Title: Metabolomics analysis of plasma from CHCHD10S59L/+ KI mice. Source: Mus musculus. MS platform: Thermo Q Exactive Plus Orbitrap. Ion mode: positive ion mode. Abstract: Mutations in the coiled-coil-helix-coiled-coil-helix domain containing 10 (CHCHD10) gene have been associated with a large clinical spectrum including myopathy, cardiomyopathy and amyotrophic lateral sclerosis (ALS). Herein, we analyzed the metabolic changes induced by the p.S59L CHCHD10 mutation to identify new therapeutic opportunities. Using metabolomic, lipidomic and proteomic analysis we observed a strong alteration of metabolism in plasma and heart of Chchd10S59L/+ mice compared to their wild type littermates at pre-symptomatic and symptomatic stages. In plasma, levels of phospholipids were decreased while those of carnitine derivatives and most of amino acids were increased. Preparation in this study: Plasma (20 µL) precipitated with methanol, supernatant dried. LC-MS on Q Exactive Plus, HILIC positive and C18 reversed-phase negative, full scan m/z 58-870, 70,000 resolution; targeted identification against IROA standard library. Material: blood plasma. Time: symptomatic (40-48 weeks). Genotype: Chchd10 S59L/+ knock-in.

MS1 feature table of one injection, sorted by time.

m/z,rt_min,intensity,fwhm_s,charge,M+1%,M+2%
114.092,16.12,5.0e5,3,-,-,-
188.176,16.13,2.3e6,7,-,-,-
112.076,16.13,5.5e5,3,-,-,-
477.345,16.15,4.2e5,5,1,32,-
132.066,16.16,8.9e5,3,-,-,-
102.056,16.16,7.7e5,5,-,-,-
171.150,16.16,6.4e5,15,1,13,-
61.041,16.16,5.8e5,3,-,-,-
100.076,16.16,4.2e5,88,-,-,-
84.960,16.16,4.1e5,5,-,-,-
114.092,16.17,5.0e5,3,-,-,-
61.041,16.18,6.1e5,3,-,-,-
407.754,16.22,4.8e5,4,2,46,-
74.097,16.22,7.6e5,18,-,-,-
114.092,16.24,5.2e5,6,-,-,-
102.056,16.24,6.2e5,2,-,-,-
112.076,16.28,5.0e5,5,-,-,-
132.066,16.28,8.1e5,2,-,-,-
102.056,16.29,6.4e5,2,-,-,-
132.066,16.31,7.0e5,1,-,-,-
102.056,16.31,5.9e5,2,-,-,-
376.728,16.32,4.0e5,5,-,-,-
132.066,16.33,6.3e5,3,-,-,-
112.076,16.34,5.7e5,10,-,-,-
177.124,16.34,4.5e5,10,-,-,-
125.000,16.37,7.2e5,2,-,-,-
61.041,16.37,6.4e5,5,-,-,-
336.088,16.38,2.3e6,9,-,-,-
58.066,16.38,4.4e5,1,-,-,-
120.102,16.39,4.1e5,16,-,-,-
280.093,16.40,2.1e6,5,1,11,-
259.109,16.40,1.5e6,2,-,-,-
98.985,16.40,6.1e5,3,-,-,-
60.045,16.40,4.7e5,2,-,-,-
594.119,16.40,4.4e5,6,1,36,-
125.000,16.41,1.6e6,5,-,-,-
261.118,16.41,5.8e5,5,-,-,-
58.066,16.41,5.5e5,2,-,-,-
572.185,16.41,4.9e5,5,-,-,-
195.123,16.41,4.3e5,136,-,-,-
184.074,16.41,1.8e6,5,-,-,-
86.097,16.41,4.6e5,4,-,-,-
105.111,16.42,1.0e6,5,-,-,-
296.067,16.42,9.2e5,4,-,-,-
58.066,16.42,5.8e5,3,-,-,-
149.024,16.42,4.7e5,20,-,-,-
603.114,16.42,6.9e5,6,1,29,-
122.097,16.43,1.8e6,79,-,-,-
83.061,16.43,1.6e6,53,-,-,-
98.985,16.43,7.3e5,1,-,-,-
149.101,16.43,6.6e5,61,-,-,-
114.092,16.43,5.8e5,13,-,-,-
258.000,16.44,4.8e5,2,-,-,-
119.090,16.46,5.0e5,34,-,-,-
132.066,16.46,4.7e5,4,-,-,-
151.097,16.46,4.0e5,106,-,-,-
74.061,16.48,5.2e5,16,-,-,-
132.066,16.49,5.7e5,1,-,-,-
95.061,16.49,4.5e5,2,-,-,-
102.056,16.51,5.2e5,2,-,-,-
114.067,16.52,4.3e5,10,-,-,-
242.079,16.55,5.0e5,4,-,-,-
132.066,16.55,6.5e5,5,-,-,-
205.119,16.55,4.2e5,5,-,-,-
187.072,16.55,5.1e5,62,-,-,-
189.088,16.58,9.7e5,59,-,-,-
61.041,16.58,6.4e5,9,-,-,-
161.129,16.58,1.2e6,7,-,-,-
132.066,16.58,6.6e5,2,-,-,-
102.056,16.58,5.1e5,3,-,-,-
162.113,16.61,1.3e6,2,1,8,-
132.077,16.61,6.0e5,3,-,-,-
204.124,16.61,4.2e5,2,-,-,-
144.102,16.61,4.1e5,3,-,-,-
74.061,16.61,5.4e5,10,-,-,-
86.061,16.62,5.5e5,7,-,-,-
132.066,16.63,5.4e5,2,-,-,-
102.056,16.63,5.0e5,3,-,-,-
132.066,16.64,5.9e5,3,-,-,-
61.041,16.66,6.0e5,5,-,-,-
60.045,16.67,5.0e5,34,-,-,-
102.056,16.69,5.0e5,4,-,-,-
132.066,16.70,6.3e5,1,-,-,-
74.061,16.71,5.0e5,7,-,-,-
61.041,16.72,5.9e5,5,-,-,-
102.056,16.74,5.0e5,4,-,-,-
132.066,16.77,5.9e5,2,-,-,-
132.066,16.78,6.3e5,1,-,-,-
112.076,16.79,5.5e5,19,-,-,-
132.066,16.82,6.1e5,5,-,-,-
156.150,16.84,5.1e5,7,-,-,-
365.175,16.84,4.9e5,6,-,-,-
102.056,16.84,4.9e5,5,-,-,-
86.061,16.85,6.1e5,30,-,-,-
61.041,16.85,5.8e5,5,-,-,-
331.055,16.87,7.1e5,58,-,-,-
112.076,16.87,5.4e5,14,-,-,-
102.056,16.89,4.9e5,2,-,-,-
132.066,16.89,6.0e5,2,-,-,-
223.145,16.91,4.1e5,6,-,-,-
74.061,16.92,5.1e5,16,-,-,-
102.056,16.93,5.0e5,5,-,-,-
132.066,16.98,6.1e5,1,-,-,-
60.045,17.00,3.9e5,2,-,-,-
132.066,17.02,5.4e5,5,-,-,-
102.056,17.02,4.7e5,3,-,-,-
102.056,17.05,4.6e5,2,-,-,-
114.092,17.06,5.2e5,12,-,-,-
74.097,17.06,7.6e5,65,-,-,-
262.052,17.06,7.5e5,8,-,-,-
61.041,17.07,6.0e5,13,-,-,-
74.061,17.07,5.0e5,8,-,-,-
119.090,17.10,4.5e5,16,-,-,-
61.041,17.12,6.0e5,2,-,-,-
86.061,17.14,6.0e5,19,-,-,-
61.041,17.16,5.9e5,3,-,-,-
102.056,17.17,4.4e5,2,-,-,-
336.659,17.20,5.0e5,8,2,35,-
132.066,17.20,6.0e5,13,-,-,-
102.056,17.22,4.6e5,3,-,-,-
119.090,17.22,4.1e5,3,-,-,-
114.092,17.23,4.9e5,5,-,-,-
74.061,17.24,5.2e5,10,-,-,-
114.092,17.26,5.1e5,2,-,-,-
102.056,17.26,4.2e5,1,-,-,-
104.108,17.27,4.4e5,17,-,-,-
114.092,17.30,5.1e5,2,-,-,-
112.076,17.30,5.1e5,1,-,-,-
112.076,17.32,4.9e5,3,-,-,-
114.092,17.33,5.0e5,9,-,-,-
368.233,17.34,5.9e5,4,2,45,-
61.041,17.35,5.8e5,10,-,-,-
61.041,17.38,5.8e5,14,-,-,-
132.066,17.38,5.3e5,7,-,-,-
102.056,17.41,7.4e5,17,-,-,-
164.074,17.41,4.2e5,8,-,-,-
112.076,17.43,5.1e5,7,-,-,-
132.066,17.44,4.8e5,4,-,-,-
162.113,17.45,2.5e6,1,1,8,-
258.111,17.45,2.0e6,1,1,7,-
291.013,17.45,1.4e6,1,-,-,-
303.885,17.45,1.4e6,1,-,-,-
83.061,17.45,9.5e5,33,-,-,-
204.124,17.45,9.1e5,1,-,-,-
223.989,17.45,8.1e5,1,-,-,-
119.090,17.45,5.7e5,5,-,-,-
116.082,17.45,5.4e5,1,-,-,-
494.813,17.45,5.3e5,1,-,-,-
293.009,17.45,5.2e5,1,-,-,-
128.951,17.45,5.0e5,1,-,-,-
471.797,17.45,4.5e5,1,-,-,-
113.964,17.45,4.0e5,1,-,-,-
162.113,17.47,2.7e6,1,1,8,-
104.108,17.47,1.7e6,1,-,-,-
291.013,17.47,1.1e6,1,-,-,-
223.989,17.47,9.9e5,1,-,-,-
132.077,17.47,9.2e5,1,-,-,-
204.124,17.47,8.7e5,1,-,-,-
114.067,17.47,8.4e5,1,-,-,-
116.082,17.47,7.3e5,1,-,-,-
303.885,17.47,6.5e5,1,-,-,-
119.090,17.47,6.5e5,3,-,-,-
81.046,17.47,6.1e5,1,-,-,-
129.066,17.47,5.4e5,2,-,-,-
114.092,17.47,4.8e5,3,-,-,-
200.973,17.47,4.8e5,1,-,-,-
74.072,17.47,4.2e5,1,-,-,-
494.813,17.47,4.2e5,1,-,-,-
293.009,17.47,4.0e5,1,-,-,-
160.134,17.47,3.9e5,1,-,-,-
320.219,17.51,6.8e5,3,1,18,-
112.076,17.51,4.9e5,6,-,-,-
86.061,17.51,5.4e5,4,-,-,-
336.229,17.53,5.1e5,4,1,16,-
361.225,17.56,9.2e5,3,2,39,-
132.066,17.58,5.2e5,1,-,-,-
61.041,17.60,5.1e5,7,-,-,-
162.113,17.61,2.6e6,2,1,7,-
258.111,17.61,1.4e6,7,-,-,-
303.885,17.61,1.1e6,2,-,-,-
204.124,17.61,9.7e5,2,1,10,-
291.013,17.61,8.3e5,2,1,8,35
114.067,17.61,7.7e5,8,-,-,-
132.077,17.61,7.2e5,8,-,-,-
116.082,17.61,5.3e5,2,-,-,-
128.951,17.61,4.7e5,2,-,-,-
158.962,17.61,4.3e5,2,-,-,-
139.988,17.61,3.9e5,3,-,-,-
104.108,17.61,1.9e6,3,1,5,-
223.989,17.61,1.0e6,2,-,-,-
144.102,17.61,7.9e5,2,-,-,-
160.134,17.61,5.3e5,2,1,8,-
186.957,17.61,5.1e5,2,-,-,-
200.973,17.61,5.0e5,2,-,-,-
74.072,17.61,4.5e5,2,-,-,-
81.046,17.61,4.2e5,8,-,-,-
151.036,17.61,4.0e5,2,1,12,16
184.986,17.64,7.7e5,1,-,-,-
303.885,17.64,6.4e5,1,-,-,-
170.118,17.64,4.5e5,5,-,-,-
74.097,17.64,6.7e5,4,-,-,-
112.076,17.64,5.4e5,7,-,-,-
86.061,17.65,6.0e5,11,-,-,-
102.056,17.65,4.9e5,3,-,-,-
83.061,17.69,5.7e5,1,-,-,-
102.056,17.70,5.9e5,3,-,-,-
132.066,17.71,6.4e5,8,-,-,-
83.061,17.71,5.4e5,1,-,-,-
263.088,17.72,5.8e5,68,-,-,-
403.242,17.72,4.6e5,3,2,50,-
112.076,17.73,5.3e5,2,-,-,-
102.056,17.73,5.3e5,2,-,-,-
315.635,17.74,1.5e6,4,2,31,-
102.056,17.76,6.5e5,1,-,-,-
112.076,17.76,5.0e5,2,1,9,-
74.097,17.77,7.2e5,14,-,-,-
306.167,17.77,4.5e5,5,1,17,-
308.627,17.78,7.6e5,3,2,41,-
205.155,17.78,6.1e5,3,1,10,-
228.098,17.79,2.2e6,3,-,-,-
132.066,17.79,7.2e5,5,-,-,-
119.090,17.79,6.7e5,19,-,-,-
61.041,17.80,4.9e5,2,-,-,-
132.066,17.81,7.5e5,1,-,-,-
112.076,17.81,5.5e5,3,-,-,-
84.960,17.81,4.1e5,3,-,-,-
242.643,17.82,2.3e6,3,2,25,-
86.061,17.82,7.3e5,12,-,-,-
100.076,17.82,4.4e5,35,-,-,-
331.046,17.83,5.4e5,10,-,-,-
331.055,17.83,1.5e6,16,1,11,-
146.166,17.85,5.3e5,3,1,10,-
439.680,17.86,9.8e5,4,2,51,-
167.013,17.86,9.7e5,14,-,-,-
132.066,17.86,9.4e5,4,-,-,-
125.987,17.86,9.2e5,7,-,-,-
102.056,17.86,8.0e5,6,-,-,-
61.041,17.86,5.6e5,3,-,-,-
209.129,17.86,3.9e5,3,1,15,-
88.040,17.87,5.0e5,6,-,-,-
84.960,17.88,5.9e5,11,-,-,-
102.056,17.88,7.7e5,2,1,6,-
355.012,17.89,4.1e5,19,1,15,-
357.251,17.89,1.0e6,3,1,17,-
179.129,17.89,1.0e6,2,2,25,-
74.097,17.89,6.3e5,2,1,7,-
131.090,17.89,5.7e5,135,-,-,-
83.061,17.91,4.8e5,15,-,-,-
342.141,17.93,1.1e6,1,1,19,-
104.108,17.93,9.7e5,4,-,-,-
162.113,17.93,7.8e5,4,1,10,-
170.118,17.93,4.8e5,3,1,11,-
355.199,17.93,4.3e5,3,1,22,-
61.041,17.94,7.5e5,5,-,-,-
295.103,17.94,7.2e5,37,-,-,-
88.040,17.94,4.3e5,2,-,-,-
119.090,17.95,7.9e5,18,1,11,-
74.097,17.95,6.3e5,2,-,-,-
74.061,17.95,4.5e5,8,-,-,-
102.056,17.96,8.8e5,4,-,-,-
114.092,17.96,5.5e5,27,-,-,-
132.066,17.96,1.0e6,6,-,-,-
160.061,17.97,2.3e6,41,1,7,-
177.088,17.97,2.1e6,36,-,-,-
74.061,17.97,4.6e5,1,-,-,-
189.088,17.98,1.1e6,35,-,-,-
342.141,17.98,1.2e6,2,-,-,-
88.040,17.98,4.1e5,6,-,-,-
102.056,18.00,8.8e5,16,-,-,-
74.097,18.00,6.5e5,4,-,-,-
74.061,18.01,4.4e5,3,-,-,-
271.141,18.02,1.0e6,3,1,11,-
61.041,18.02,8.1e5,5,-,-,-
100.076,18.02,4.9e5,5,-,-,-
132.066,18.02,1.0e6,9,-,-,-
61.041,18.03,8.8e5,2,-,-,-
224.129,18.05,1.7e6,31,-,-,-
61.041,18.06,9.1e5,3,-,-,-
237.097,18.06,5.0e5,39,-,-,-
217.083,18.07,9.9e5,48,-,-,-
74.061,18.07,5.0e5,3,-,-,-
285.157,18.08,7.4e5,3,1,15,-
112.076,18.08,6.7e5,20,-,-,-
74.061,18.08,4.6e5,2,-,-,-
74.097,18.09,7.2e5,4,1,6,-
249.109,18.09,6.6e5,26,-,-,-
312.157,18.09,4.7e5,3,2,32,-
264.620,18.11,4.8e5,3,2,38,-
191.103,18.12,1.4e6,42,-,-,-
297.134,18.12,5.7e5,3,2,28,-
257.612,18.13,4.1e5,3,-,-,-
74.061,18.13,4.8e5,3,-,-,-
60.045,18.14,5.9e5,37,-,-,-
342.141,18.14,7.6e5,1,-,-,-
277.149,18.15,4.2e5,3,-,-,-
284.126,18.16,4.0e5,4,2,27,-
132.066,18.17,9.0e5,7,-,-,-
74.061,18.18,4.8e5,3,-,-,-
88.040,18.20,4.0e5,8,-,-,-
100.076,18.22,5.8e5,12,-,-,-
84.045,18.23,4.0e5,4,-,-,-
74.061,18.23,5.4e5,2,-,-,-
114.056,18.24,5.1e5,34,-,-,-
120.102,18.25,6.0e5,39,-,-,-
151.626,18.26,1.3e6,4,2,18,-
74.061,18.26,4.5e5,1,-,-,-
74.097,18.28,7.1e5,12,-,-,-
88.040,18.29,4.0e5,2,-,-,-
102.056,18.29,7.1e5,3,-,-,-
84.045,18.31,4.1e5,7,-,-,-
74.061,18.32,5.4e5,4,-,-,-
102.056,18.32,6.7e5,3,-,-,-
114.092,18.33,6.3e5,28,-,-,-
74.061,18.35,5.7e5,1,-,-,-
84.045,18.36,4.3e5,2,-,-,-
74.061,18.37,5.0e5,1,-,-,-
132.066,18.38,8.5e5,13,-,-,-
286.104,18.41,1.0e6,43,1,13,-
102.056,18.41,6.5e5,2,-,-,-
74.061,18.43,6.1e5,4,-,-,-
74.061,18.45,5.7e5,2,1,4,-
102.056,18.46,6.7e5,2,1,7,-
114.056,18.49,5.6e5,12,-,-,-
102.056,18.49,6.0e5,3,-,-,-
114.092,18.50,6.5e5,5,-,-,-
102.092,18.50,4.7e5,26,-,-,-
74.061,18.50,5.5e5,2,1,6,-
84.045,18.51,4.7e5,13,-,-,-
132.066,18.52,7.0e5,9,-,-,-
74.061,18.52,5.9e5,1,1,5,-
114.056,18.53,5.7e5,5,-,-,-
102.056,18.54,6.0e5,2,-,-,-
74.061,18.54,5.7e5,2,-,-,-
74.061,18.57,5.5e5,3,-,-,-
102.056,18.60,6.2e5,4,-,-,-
114.056,18.62,5.5e5,3,-,-,-
74.061,18.63,5.8e5,2,-,-,-
132.066,18.64,6.7e5,6,-,-,-
60.045,18.64,5.9e5,38,-,-,-
72.045,18.64,5.1e5,33,1,5,-
122.061,18.66,4.8e5,8,-,-,-
74.061,18.67,6.1e5,3,-,-,-
104.071,18.67,3.9e5,66,-,-,-
74.061,18.71,5.9e5,2,-,-,-
102.056,18.71,5.4e5,2,-,-,-
74.061,18.74,5.7e5,1,-,-,-
102.056,18.75,5.7e5,1,-,-,-
74.061,18.76,5.9e5,2,-,-,-
88.040,18.77,4.2e5,30,-,-,-
114.056,18.78,6.2e5,8,-,-,-
102.056,18.80,5.9e5,2,-,-,-
74.061,18.81,6.5e5,1,-,-,-
102.056,18.82,5.6e5,7,-,-,-
104.071,18.82,3.9e5,9,-,-,-
74.061,18.83,6.3e5,2,-,-,-
74.061,18.88,6.0e5,3,-,-,-
114.056,18.88,6.5e5,6,-,-,-
102.092,18.90,5.0e5,29,-,-,-
114.092,18.93,6.1e5,13,-,-,-
74.061,18.94,6.7e5,4,1,6,-
